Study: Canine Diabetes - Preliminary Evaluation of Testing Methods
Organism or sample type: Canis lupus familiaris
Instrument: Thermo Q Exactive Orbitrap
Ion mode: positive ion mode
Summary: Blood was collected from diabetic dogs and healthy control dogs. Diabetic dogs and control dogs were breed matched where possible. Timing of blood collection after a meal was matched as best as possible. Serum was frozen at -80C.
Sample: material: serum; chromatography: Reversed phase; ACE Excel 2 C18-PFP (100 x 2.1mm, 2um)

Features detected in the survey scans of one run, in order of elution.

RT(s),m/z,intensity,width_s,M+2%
498,353.0468,4.4e5,3,-
498,342.2477,1.8e5,4,-
498,317.1482,2.1e5,2,-
499,134.0598,2.6e5,4,-
499,83.5168,2.2e5,1,-
499,90.5066,1.7e5,2,-
499,334.0158,4.4e5,4,-
499,132.0441,1.7e5,4,-
499,79.0178,3.4e5,7,-
499,102.0065,2.4e5,7,-
500,192.1014,1.8e5,2,-
500,82.0221,5.2e5,2,-
500,271.1144,3.6e5,2,-
501,137.1322,1.8e5,5,-
502,89.5066,1.2e6,3,-
502,234.1309,3.9e5,2,-
502,256.1436,3.3e5,2,-
503,209.1143,3.3e5,4,-
503,180.0804,2.7e5,3,-
503,83.5168,1.9e5,1,-
503,74.0600,3.4e5,47,-
503,169.1218,2.2e5,8,-
503,150.1274,2.8e5,3,-
503,168.1091,1.7e5,2,-
503,99.0138,2.8e5,49,-
504,83.5168,2.1e5,2,-
504,82.0221,5.7e5,1,-
504,295.1144,4.1e5,3,-
505,194.1147,8.8e5,10,-
505,79.0178,3.2e5,2,-
505,172.1328,5.6e5,13,-
505,205.0966,5.2e5,3,-
505,251.1846,2.5e5,5,-
505,273.1664,3.6e5,4,-
505,102.0065,2.6e5,9,-
505,95.0438,2.3e5,41,-
505,83.5168,2.0e5,1,-
506,271.1144,3.8e5,2,-
506,208.1326,1.6e5,2,-
506,82.0221,5.3e5,2,-
506,209.0915,3.8e5,2,-
506,166.0860,2.0e5,2,-
506,83.5168,2.0e5,1,-
507,192.0650,5.5e5,2,-
507,156.5361,2.0e5,2,-
507,102.0608,2.7e5,47,-
507,163.5455,4.2e5,2,-
507,90.5066,1.9e5,2,-
508,82.0221,6.1e5,2,-
508,79.0178,3.2e5,7,-
508,357.2345,1.7e5,2,-
508,83.5168,2.3e5,2,-
508,182.1284,5.6e5,2,-
508,90.5067,2.1e5,2,-
509,83.5168,2.0e5,3,-
509,70.0124,1.0e6,125,-
509,82.0221,5.4e5,4,-
509,207.1586,2.3e5,8,-
509,229.1405,2.3e5,7,-
510,149.0594,2.5e5,2,-
510,317.1485,2.3e5,2,-
510,143.1063,2.0e5,23,-
510,459.2554,1.9e5,2,-
511,270.0786,1.0e6,3,4
511,84.0637,3.0e5,17,-
511,141.5318,2.2e5,2,-
511,189.1143,2.0e5,2,-
511,160.0237,6.0e5,2,-
511,256.0782,3.4e5,2,-
511,313.0696,2.8e5,3,-
511,228.9901,2.2e5,2,-
511,318.0485,1.8e5,3,-
511,129.0074,8.7e5,2,-
511,116.0340,8.4e5,2,-
511,132.0289,7.4e5,2,-
511,150.0225,6.9e5,2,-
511,88.0393,6.2e5,2,-
511,127.5259,5.7e5,2,-
511,197.0076,5.1e5,2,-
511,213.0176,3.3e5,2,-
511,174.0909,2.8e5,2,-
511,90.5067,1.8e5,3,-
511,74.0234,1.7e5,2,-
511,138.0127,1.3e6,2,-
511,170.0338,5.0e5,2,-
511,254.0447,2.0e5,2,-
511,257.0072,1.7e5,2,-
511,184.1440,3.9e5,2,-
512,283.1143,4.0e5,2,-
512,306.1902,2.1e5,2,-
512,186.1118,1.6e5,2,-
512,379.2478,1.7e5,2,-
512,302.1126,5.7e5,2,-
512,363.2366,1.7e5,2,-
512,83.5168,2.0e5,1,-
513,123.0442,2.1e5,3,-
513,82.0220,5.8e5,1,-
514,89.5066,1.2e6,3,-
514,157.0857,4.5e5,3,-
514,175.0961,2.5e5,3,-
